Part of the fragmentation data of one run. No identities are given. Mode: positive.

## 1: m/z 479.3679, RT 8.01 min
BEGIN PEAKS
109.0642:35%
161.1339:21%
165.1293:33%
167.1375:28%
169.0494:36%
223.1283:100%
224.1348:25%
226.1837:24%
235.0403:22%
240.0959:21%
269.1300:18%
311.1983:14%
321.2083:22%
399.3550:16%
421.3434:18%
463.3453:16%
464.4127:22%
477.3312:22%
END PEAKS

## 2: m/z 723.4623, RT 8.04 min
BEGIN PEAKS
139.0756:13%
151.0740:13%
171.0988:16%
184.1061:13%
191.1437:14%
239.0832:11%
241.1053:20%
254.0544:14%
377.2615:11%
422.3491:12%
435.2303:12%
455.3559:11%
519.3293:14%
522.3860:11%
720.4661:13%
721.4481:27%
721.4915:14%
723.4637:100%
END PEAKS

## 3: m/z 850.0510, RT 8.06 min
BEGIN PEAKS
189.1660:6%
225.1079:6%
232.1541:7%
277.9520:6%
307.1347:7%
317.9323:12%
319.9282:7%
329.1748:7%
451.9629:7%
543.9620:6%
563.9685:13%
675.9830:12%
807.9991:100%
808.9883:23%
846.5663:7%
847.5112:9%
847.5731:13%
850.0408:26%
END PEAKS

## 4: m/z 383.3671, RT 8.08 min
BEGIN PEAKS
105.0676:17%
123.1116:12%
125.0966:16%
137.1313:13%
161.1296:36%
175.1431:13%
215.1778:24%
231.1715:13%
234.2283:15%
250.1503:15%
255.1168:17%
255.2126:15%
287.2682:19%
302.2821:14%
321.3078:14%
381.1953:12%
381.2657:31%
383.3619:100%
END PEAKS

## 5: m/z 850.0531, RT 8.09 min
BEGIN PEAKS
124.0844:12%
245.9442:13%
248.9245:11%
267.1544:14%
331.1523:12%
349.0100:11%
351.1877:11%
431.9306:13%
438.2904:11%
544.3264:11%
581.4246:11%
675.9742:14%
808.0039:100%
809.0101:31%
829.5906:13%
847.5644:17%
847.6191:13%
850.0536:63%
END PEAKS

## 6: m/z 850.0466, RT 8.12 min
BEGIN PEAKS
175.9917:7%
227.9241:9%
239.1301:7%
284.2626:9%
299.9193:10%
368.9780:9%
411.9385:7%
435.2376:7%
480.0064:7%
675.9668:11%
717.5183:9%
749.5204:7%
808.0001:100%
808.9927:24%
829.5718:9%
847.5013:8%
847.5576:10%
850.0502:42%
END PEAKS

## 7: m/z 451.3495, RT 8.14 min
BEGIN PEAKS
83.0870:6%
135.0701:5%
159.1176:6%
168.8447:2%
171.0752:7%
189.1715:5%
205.1367:7%
218.1604:8%
273.1873:7%
334.3339:6%
335.2249:9%
396.3631:7%
449.2085:4%
449.3209:100%
END PEAKS

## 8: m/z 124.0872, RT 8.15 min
BEGIN PEAKS
123.0861:3%
123.9621:17%
124.0359:5%
124.0859:100%
END PEAKS

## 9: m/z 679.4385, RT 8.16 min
BEGIN PEAKS
115.0808:22%
117.0884:100%
173.0960:32%
175.1299:33%
193.1216:30%
227.1235:47%
233.1707:22%
241.1320:26%
291.2216:25%
292.2173:39%
367.2162:24%
377.2278:23%
383.2179:24%
395.2188:23%
520.4364:26%
631.4116:27%
677.4872:32%
679.4460:78%
END PEAKS

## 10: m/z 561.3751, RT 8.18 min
BEGIN PEAKS
85.0640:19%
139.0777:29%
143.1057:20%
175.1310:48%
248.0961:28%
249.1054:21%
259.1967:26%
263.1588:22%
264.1681:28%
323.2742:30%
337.2014:27%
349.2687:18%
419.0479:20%
429.2910:23%
497.3908:17%
500.3841:19%
559.4018:100%
559.5255:74%
END PEAKS

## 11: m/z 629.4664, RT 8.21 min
BEGIN PEAKS
157.0838:21%
173.0800:15%
189.1415:19%
213.1106:16%
227.1284:41%
231.1211:18%
239.2362:34%
245.1355:35%
313.2727:26%
317.1642:19%
355.2185:42%
373.2222:100%
455.3612:16%
456.4026:18%
469.3567:18%
478.3954:15%
483.3740:17%
611.4464:49%
END PEAKS

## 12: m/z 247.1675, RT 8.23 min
BEGIN PEAKS
95.0760:32%
109.0946:18%
124.0827:100%
166.1104:32%
206.1353:54%
END PEAKS

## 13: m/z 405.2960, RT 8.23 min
BEGIN PEAKS
149.0569:21%
157.0985:7%
195.1255:4%
229.1828:7%
251.0990:8%
269.2295:6%
347.3155:8%
403.3091:9%
405.2931:100%
END PEAKS

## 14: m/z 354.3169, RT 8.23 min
BEGIN PEAKS
111.0676:17%
131.0925:11%
147.0881:10%
231.1390:11%
233.2226:9%
251.2730:10%
293.1236:4%
313.2936:12%
319.2612:15%
331.3027:100%
332.3094:38%
337.3160:14%
349.9221:10%
352.1892:22%
END PEAKS

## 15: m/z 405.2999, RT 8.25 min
BEGIN PEAKS
122.0544:8%
149.0569:5%
163.0609:8%
217.1044:5%
285.2122:9%
315.1854:4%
359.1628:4%
405.2941:100%
END PEAKS

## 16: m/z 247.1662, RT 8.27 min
BEGIN PEAKS
124.0865:97%
163.0883:9%
165.1089:12%
165.1309:5%
189.1146:9%
206.1421:12%
231.1419:12%
247.1637:100%
END PEAKS

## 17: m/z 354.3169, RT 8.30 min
BEGIN PEAKS
105.0300:4%
115.0592:16%
187.1327:16%
230.1290:17%
285.2540:18%
293.2642:4%
313.2979:44%
314.2995:40%
316.2973:17%
331.3011:82%
332.3157:46%
337.3421:11%
349.3156:26%
350.3170:16%
354.3187:100%
END PEAKS

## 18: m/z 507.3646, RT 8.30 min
BEGIN PEAKS
109.0654:13%
162.0648:8%
189.0887:10%
195.1050:13%
209.1518:7%
223.1393:11%
227.0963:9%
249.1536:10%
251.1211:9%
291.2235:10%
364.1180:8%
449.1848:6%
461.3834:13%
470.3950:15%
504.3458:11%
505.3505:20%
505.3759:20%
507.3605:100%
END PEAKS

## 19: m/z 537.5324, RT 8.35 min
BEGIN PEAKS
117.0888:9%
125.0544:8%
158.1153:9%
181.1211:5%
195.0983:7%
202.1105:7%
207.1727:6%
212.0852:7%
227.1328:5%
281.2901:12%
282.2751:100%
283.2812:14%
299.3024:45%
300.2982:9%
355.2070:5%
534.3915:6%
535.3810:11%
535.4240:5%
END PEAKS

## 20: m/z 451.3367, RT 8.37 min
BEGIN PEAKS
107.0845:69%
123.0826:86%
150.1062:100%
151.0766:82%
195.1127:70%
202.1750:48%
239.1832:55%
239.2398:47%
263.2068:47%
267.1706:46%
286.2317:36%
297.2185:41%
302.2964:54%
313.2187:40%
325.3070:43%
337.3094:47%
409.3214:81%
417.3381:53%
END PEAKS

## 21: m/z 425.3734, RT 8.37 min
BEGIN PEAKS
97.0653:100%
115.0708:28%
123.1202:28%
163.1530:46%
175.1515:28%
191.1457:36%
191.1759:34%
193.1517:36%
203.1707:31%
244.1102:29%
273.2631:31%
325.2645:31%
341.2968:30%
351.2527:29%
407.3921:31%
408.3566:38%
409.3826:41%
423.3662:31%
END PEAKS

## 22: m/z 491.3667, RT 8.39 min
BEGIN PEAKS
111.1140:7%
123.0797:6%
176.1534:7%
177.1638:6%
189.0898:19%
191.1083:18%
233.1131:37%
234.1239:8%
235.1306:34%
251.1199:8%
337.2129:8%
357.1974:7%
447.2257:10%
461.8808:3%
488.9698:3%
489.3524:100%
491.3682:75%
END PEAKS

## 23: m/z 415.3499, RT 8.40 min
BEGIN PEAKS
112.1155:11%
119.0867:8%
121.0984:8%
135.0797:6%
145.1048:3%
161.1005:10%
215.1819:10%
218.1621:9%
257.1926:9%
259.0829:5%
261.2480:7%
271.2359:9%
319.3069:7%
413.2466:5%
413.3014:8%
413.3611:9%
415.3554:100%
END PEAKS

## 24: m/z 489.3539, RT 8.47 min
BEGIN PEAKS
99.0412:10%
231.1055:8%
233.1144:90%
234.1095:6%
235.1313:37%
235.7435:6%
279.2234:6%
287.2715:7%
339.0927:10%
371.2876:7%
417.2367:5%
417.2580:9%
473.3436:6%
474.3378:10%
486.6952:9%
487.3311:14%
487.3730:8%
489.3492:100%
END PEAKS

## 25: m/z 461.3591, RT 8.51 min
BEGIN PEAKS
127.0722:8%
131.0641:7%
143.0898:11%
171.1349:14%
195.0558:12%
205.1173:9%
207.1105:8%
223.0545:8%
297.1182:12%
297.2198:8%
301.2070:9%
329.2447:9%
378.3004:7%
443.3922:11%
444.4065:9%
459.2480:12%
459.3654:11%
461.3549:100%
END PEAKS

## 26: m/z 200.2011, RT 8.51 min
BEGIN PEAKS
154.1620:20%
200.2030:100%
END PEAKS

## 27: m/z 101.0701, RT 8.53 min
BEGIN PEAKS
100.0801:4%
101.0697:100%
END PEAKS

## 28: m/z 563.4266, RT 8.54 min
BEGIN PEAKS
117.0908:24%
141.0896:11%
175.1433:11%
177.0912:11%
263.1570:11%
269.1828:11%
282.2200:15%
282.2870:22%
307.1897:100%
308.1905:26%
310.3142:17%
378.1082:13%
393.3397:12%
485.4112:13%
560.4212:12%
561.3251:43%
561.4105:32%
563.4243:45%
END PEAKS

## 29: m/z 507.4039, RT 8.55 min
BEGIN PEAKS
111.0800:23%
123.0411:15%
145.1056:13%
167.1142:19%
191.1044:13%
203.1163:17%
209.1110:13%
223.1333:100%
224.1373:26%
227.1323:16%
233.1417:19%
251.1734:32%
259.2201:18%
283.1742:14%
321.2451:16%
505.3103:19%
505.3922:23%
507.4084:86%
END PEAKS

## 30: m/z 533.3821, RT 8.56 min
BEGIN PEAKS
85.0962:8%
101.0936:8%
121.1009:8%
137.1349:8%
153.0927:9%
159.0858:8%
203.1038:11%
231.1772:10%
233.1194:7%
233.1870:7%
245.1086:6%
263.2540:16%
274.1531:7%
281.2861:6%
282.2716:10%
531.3408:18%
531.3873:10%
533.3779:100%
END PEAKS

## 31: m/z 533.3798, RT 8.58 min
BEGIN PEAKS
121.0985:8%
123.0425:6%
127.0723:6%
147.0460:8%
167.1087:7%
179.1123:7%
187.0792:5%
187.1595:6%
197.1245:6%
251.1613:5%
279.1552:12%
307.1159:6%
417.2710:5%
437.3373:7%
459.1929:7%
531.3561:16%
531.4062:7%
533.3837:100%
END PEAKS

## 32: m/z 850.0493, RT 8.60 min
BEGIN PEAKS
175.1285:4%
236.9521:5%
256.9604:6%
267.2300:7%
309.2236:5%
317.9347:6%
320.9173:6%
411.9374:4%
481.9828:4%
563.9721:7%
655.9653:10%
675.9712:15%
808.0008:100%
809.0135:18%
847.5461:6%
847.6010:5%
848.5333:5%
850.0480:41%
END PEAKS

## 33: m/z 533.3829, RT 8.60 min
BEGIN PEAKS
100.1108:5%
164.0780:5%
165.1670:5%
223.1298:5%
235.1256:6%
249.1889:5%
250.2446:7%
263.1975:7%
269.0960:5%
279.1560:5%
280.1650:6%
306.1340:5%
412.3788:10%
495.3999:5%
497.4021:9%
531.3055:7%
531.3744:18%
533.3771:100%
END PEAKS

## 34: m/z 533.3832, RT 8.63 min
BEGIN PEAKS
93.0652:5%
131.0891:4%
181.1176:4%
183.2101:3%
187.1485:3%
211.2117:3%
224.0970:3%
235.2455:3%
252.1695:3%
261.1458:4%
262.2429:6%
297.2876:5%
318.2235:5%
363.1763:4%
530.3853:5%
531.3506:5%
531.3974:3%
533.3815:100%
END PEAKS

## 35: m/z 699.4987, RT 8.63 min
BEGIN PEAKS
171.1039:29%
190.1272:13%
227.1278:100%
243.1255:14%
313.2869:14%
397.2228:86%
398.2221:23%
399.2420:14%
415.2306:69%
416.2247:47%
417.2136:14%
483.3616:13%
511.3968:49%
512.3970:16%
681.4947:29%
697.4886:16%
697.5196:15%
697.5577:23%
END PEAKS

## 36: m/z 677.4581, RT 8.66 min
BEGIN PEAKS
84.0773:18%
87.0427:32%
101.0967:16%
127.1122:15%
167.1093:16%
175.1353:38%
185.0915:17%
188.1478:20%
193.0856:25%
203.1290:36%
251.0871:15%
269.2375:17%
271.1871:16%
401.2287:16%
635.4353:22%
675.4642:33%
675.5013:27%
677.4647:100%
END PEAKS

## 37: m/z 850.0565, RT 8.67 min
BEGIN PEAKS
233.1707:8%
249.1117:9%
251.1785:9%
264.9286:7%
319.9313:8%
405.2231:7%
433.3196:10%
452.9465:8%
471.9691:10%
523.9382:9%
533.3685:11%
539.3651:8%
559.3284:9%
563.9556:8%
675.9664:11%
807.9834:100%
808.9741:12%
809.0018:13%
END PEAKS

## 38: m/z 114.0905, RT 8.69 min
BEGIN PEAKS
78.3024:4%
114.0914:100%
END PEAKS

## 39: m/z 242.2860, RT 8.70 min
BEGIN PEAKS
95.0910:16%
224.0555:11%
242.2866:100%
END PEAKS

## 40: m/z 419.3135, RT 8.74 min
BEGIN PEAKS
85.1001:24%
86.0947:24%
113.0645:18%
127.1465:100%
149.0225:53%
165.1685:21%
167.0319:21%
178.1681:16%
195.1233:17%
203.1786:19%
215.1859:23%
217.1627:20%
239.1478:16%
275.1699:20%
293.1898:17%
321.1403:16%
405.3187:25%
417.2626:18%
END PEAKS

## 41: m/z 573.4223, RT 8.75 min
BEGIN PEAKS
99.0439:6%
134.0906:6%
159.1179:6%
177.1676:5%
195.1069:6%
233.1198:6%
257.1456:5%
263.1725:5%
269.2445:6%
291.1862:10%
315.1619:9%
317.1711:100%
318.1826:18%
319.1786:6%
331.2599:6%
397.3628:6%
447.2770:6%
487.3202:6%
END PEAKS

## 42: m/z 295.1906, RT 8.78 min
BEGIN PEAKS
124.9401:14%
146.1091:16%
153.1260:5%
167.1040:20%
178.1026:13%
189.0942:16%
195.1072:40%
213.1161:51%
217.1663:11%
235.1745:15%
241.1686:13%
254.1667:16%
259.1710:18%
277.1767:53%
279.8275:6%
293.1346:13%
295.1931:100%
END PEAKS

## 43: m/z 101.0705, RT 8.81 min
BEGIN PEAKS
100.0767:78%
100.1117:14%
101.0692:100%
END PEAKS

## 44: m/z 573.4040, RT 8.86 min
BEGIN PEAKS
91.0518:9%
99.0778:11%
117.0883:9%
141.1631:13%
161.0982:10%
193.0931:12%
197.0107:13%
215.1175:11%
257.1762:11%
291.1565:11%
315.1714:10%
317.1751:100%
319.1854:38%
320.1999:10%
397.3442:14%
411.3669:12%
531.4481:9%
571.4019:19%
END PEAKS

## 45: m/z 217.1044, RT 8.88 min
BEGIN PEAKS
131.0858:27%
217.1013:100%
END PEAKS

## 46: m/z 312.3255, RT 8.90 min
BEGIN PEAKS
169.1257:9%
173.1211:9%
197.0907:7%
246.0553:6%
270.2780:5%
271.2545:7%
271.2750:8%
285.1576:7%
293.1656:4%
293.2049:13%
293.2456:7%
295.2212:9%
312.3225:100%
END PEAKS

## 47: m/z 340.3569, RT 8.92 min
BEGIN PEAKS
100.0728:4%
100.0891:1%
111.0792:3%
200.1967:3%
247.0406:4%
254.2504:3%
263.1946:4%
296.3268:2%
321.2031:3%
321.2434:3%
321.3280:3%
338.3437:13%
340.3530:100%
END PEAKS

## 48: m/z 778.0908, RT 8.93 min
BEGIN PEAKS
87.0397:12%
109.0627:11%
117.0904:11%
233.1818:10%
245.9404:13%
246.9290:10%
317.9345:11%
384.2165:10%
407.3344:11%
561.9731:18%
693.9962:100%
694.9829:14%
695.0134:14%
696.0117:10%
733.5475:10%
736.0408:28%
775.5452:10%
778.0812:26%
END PEAKS

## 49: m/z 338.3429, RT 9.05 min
BEGIN PEAKS
109.1044:12%
163.0350:22%
177.1664:15%
226.2195:6%
227.0598:11%
239.2004:9%
255.2485:9%
265.2383:9%
268.1063:16%
295.1791:15%
301.2085:16%
303.3044:16%
321.3231:18%
338.3480:100%
END PEAKS

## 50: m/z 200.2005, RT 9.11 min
BEGIN PEAKS
165.1219:14%
200.2020:100%
END PEAKS

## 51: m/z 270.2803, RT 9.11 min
BEGIN PEAKS
101.0585:68%
171.0696:98%
173.1349:92%
207.0872:100%
216.1402:77%
226.0921:97%
252.2049:55%
END PEAKS

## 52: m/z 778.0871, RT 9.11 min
BEGIN PEAKS
116.0831:14%
153.0927:10%
155.1168:12%
163.1459:15%
227.1256:11%
255.2276:20%
279.2308:16%
285.0052:14%
294.1783:11%
317.9475:14%
341.2131:10%
381.2466:10%
495.2574:10%
561.9833:11%
693.9943:100%
736.0519:24%
774.5964:10%
778.0965:50%
END PEAKS

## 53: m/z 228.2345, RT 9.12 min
BEGIN PEAKS
119.0863:20%
158.0845:13%
165.0835:15%
169.0889:21%
191.1541:15%
228.2319:100%
END PEAKS

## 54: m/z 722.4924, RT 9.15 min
BEGIN PEAKS
257.1512:7%
327.0805:33%
383.1447:31%
385.1486:6%
439.2061:44%
440.2089:10%
495.2719:45%
496.2711:20%
497.2469:7%
498.2698:7%
551.3313:76%
552.3349:26%
607.3958:42%
608.3948:22%
663.4483:100%
664.4531:54%
665.4418:10%
720.5291:10%
END PEAKS

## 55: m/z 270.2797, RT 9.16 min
BEGIN PEAKS
93.0722:69%
95.0502:95%
111.0800:83%
147.1138:100%
159.1239:63%
172.1667:78%
187.1568:90%
213.1893:90%
229.2203:94%
239.1615:24%
240.2218:32%
251.1696:62%
251.2029:54%
251.2848:22%
252.1696:77%
END PEAKS

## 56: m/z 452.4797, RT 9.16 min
BEGIN PEAKS
121.1053:62%
163.1090:63%
195.0950:32%
200.2060:100%
226.2183:38%
256.2682:56%
268.1516:53%
279.1816:25%
284.2927:38%
285.2956:44%
295.1519:42%
295.2233:64%
326.8208:39%
329.1895:67%
435.2687:37%
436.4204:53%
450.3377:28%
END PEAKS

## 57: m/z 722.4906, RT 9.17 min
BEGIN PEAKS
327.0720:5%
361.2484:5%
383.1443:14%
384.1477:10%
412.3589:6%
439.2020:39%
440.2082:5%
463.3112:5%
495.2677:56%
496.2737:11%
551.3360:30%
552.3373:11%
553.3203:6%
607.3962:21%
608.4000:21%
663.4576:100%
664.4628:53%
665.4711:11%
END PEAKS

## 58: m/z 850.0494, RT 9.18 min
BEGIN PEAKS
87.0423:6%
117.0906:6%
175.1371:5%
233.1710:5%
266.9364:3%
267.1517:3%
281.2500:5%
291.2166:5%
297.9516:4%
309.2738:3%
310.2819:3%
349.2358:4%
523.9583:5%
563.9606:8%
675.9788:15%
807.9968:100%
808.9937:18%
850.0395:27%
END PEAKS

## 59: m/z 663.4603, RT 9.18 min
BEGIN PEAKS
231.1942:6%
251.0481:8%
327.0826:18%
345.2470:6%
383.1414:47%
384.1451:11%
413.3676:6%
439.2065:36%
440.2096:14%
495.2668:54%
496.2660:19%
551.3259:41%
552.3276:12%
553.3347:7%
607.3880:35%
608.4014:8%
661.4904:9%
663.4570:100%
END PEAKS

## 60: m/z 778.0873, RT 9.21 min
BEGIN PEAKS
127.1153:14%
209.1459:12%
241.9521:17%
281.1995:13%
283.2629:31%
291.2320:13%
297.9348:15%
317.9466:15%
383.1368:13%
409.9488:12%
449.9578:24%
469.9708:12%
541.9683:15%
579.9843:19%
693.9983:100%
695.0002:23%
736.0467:23%
775.5613:34%
END PEAKS

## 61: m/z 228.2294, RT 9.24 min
BEGIN PEAKS
115.0748:25%
228.2325:100%
END PEAKS

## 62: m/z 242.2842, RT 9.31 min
BEGIN PEAKS
194.9459:100%
END PEAKS

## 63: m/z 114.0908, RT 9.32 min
BEGIN PEAKS
80.7331:3%
114.0906:100%
END PEAKS

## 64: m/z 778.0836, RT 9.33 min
BEGIN PEAKS
183.9640:7%
267.2372:6%
311.2955:5%
353.2230:6%
373.2528:5%
412.3667:11%
449.9603:12%
469.9607:11%
507.3349:6%
521.9674:5%
541.9575:12%
561.4272:6%
561.9631:9%
564.9280:7%
693.9899:100%
694.9865:15%
736.0353:18%
778.0806:24%
END PEAKS

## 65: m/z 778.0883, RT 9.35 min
BEGIN PEAKS
87.0410:7%
117.0983:8%
175.1321:11%
207.9252:8%
227.9194:7%
243.9375:9%
277.2175:9%
315.2077:8%
357.2659:9%
357.9429:9%
389.2416:7%
561.9700:21%
634.5241:10%
693.9921:100%
694.9941:16%
736.0435:20%
775.5658:9%
778.0811:39%
END PEAKS

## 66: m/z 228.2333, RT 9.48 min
BEGIN PEAKS
129.1196:55%
142.1225:100%
171.0979:54%
191.1384:86%
191.1800:71%
209.0864:63%
209.1509:50%
210.1552:61%
END PEAKS

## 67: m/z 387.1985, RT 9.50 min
BEGIN PEAKS
166.9463:6%
228.1457:10%
229.0918:11%
235.1664:12%
260.2525:19%
279.2052:11%
291.1971:18%
291.3028:9%
326.2042:15%
327.0773:14%
341.1913:42%
385.2577:33%
385.2938:18%
387.2001:100%
END PEAKS

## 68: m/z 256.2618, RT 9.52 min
BEGIN PEAKS
109.1023:11%
137.0979:21%
157.1172:14%
197.1298:22%
219.2077:21%
256.2603:100%
END PEAKS

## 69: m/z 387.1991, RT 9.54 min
BEGIN PEAKS
175.0932:3%
183.0612:11%
318.1194:5%
329.0078:16%
340.3382:14%
341.6708:7%
350.3841:11%
368.2731:11%
369.4126:4%
385.2350:20%
385.2878:13%
387.1968:100%
END PEAKS

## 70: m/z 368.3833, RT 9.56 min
BEGIN PEAKS
88.0754:33%
109.0724:36%
176.1377:26%
178.9104:8%
195.1395:17%
201.0615:28%
287.0233:23%
311.1668:6%
368.3881:100%
END PEAKS

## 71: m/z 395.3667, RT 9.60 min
BEGIN PEAKS
97.0976:15%
129.0848:22%
157.0991:15%
159.1184:26%
165.1555:24%
167.1078:18%
201.1655:15%
225.1401:22%
228.1751:11%
235.2370:19%
261.2546:14%
262.2621:16%
269.2225:13%
335.2740:17%
337.2527:12%
349.1733:11%
349.2864:13%
395.3625:100%
END PEAKS

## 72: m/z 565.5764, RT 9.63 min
BEGIN PEAKS
96.0854:8%
133.1048:8%
147.1187:6%
175.1072:7%
194.1253:8%
266.2820:8%
281.2960:34%
282.2793:93%
283.2794:16%
299.3060:28%
300.3060:16%
309.3315:11%
310.3103:100%
311.3102:9%
312.3102:13%
327.3385:15%
538.4675:7%
547.4330:9%
END PEAKS

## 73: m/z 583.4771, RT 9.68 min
BEGIN PEAKS
125.0977:14%
133.0948:11%
143.1010:13%
172.1206:10%
173.1299:10%
181.1112:13%
189.1096:11%
255.2055:13%
255.2195:12%
277.1821:12%
395.3660:70%
396.3692:35%
397.3757:11%
411.3640:100%
412.3711:19%
413.3771:24%
414.3831:16%
581.4728:62%
END PEAKS

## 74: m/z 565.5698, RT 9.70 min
BEGIN PEAKS
195.1337:7%
235.2085:4%
245.2249:5%
251.1511:5%
261.1333:6%
281.2939:13%
282.2807:66%
283.2799:11%
299.3051:14%
307.2254:5%
309.3304:21%
310.3104:63%
311.3180:20%
327.3483:6%
341.1023:5%
562.3465:4%
563.4854:6%
565.5724:100%
END PEAKS

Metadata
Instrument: maXis
Run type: blank
Project: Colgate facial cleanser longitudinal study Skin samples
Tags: Facial cleanser, skin, temporal
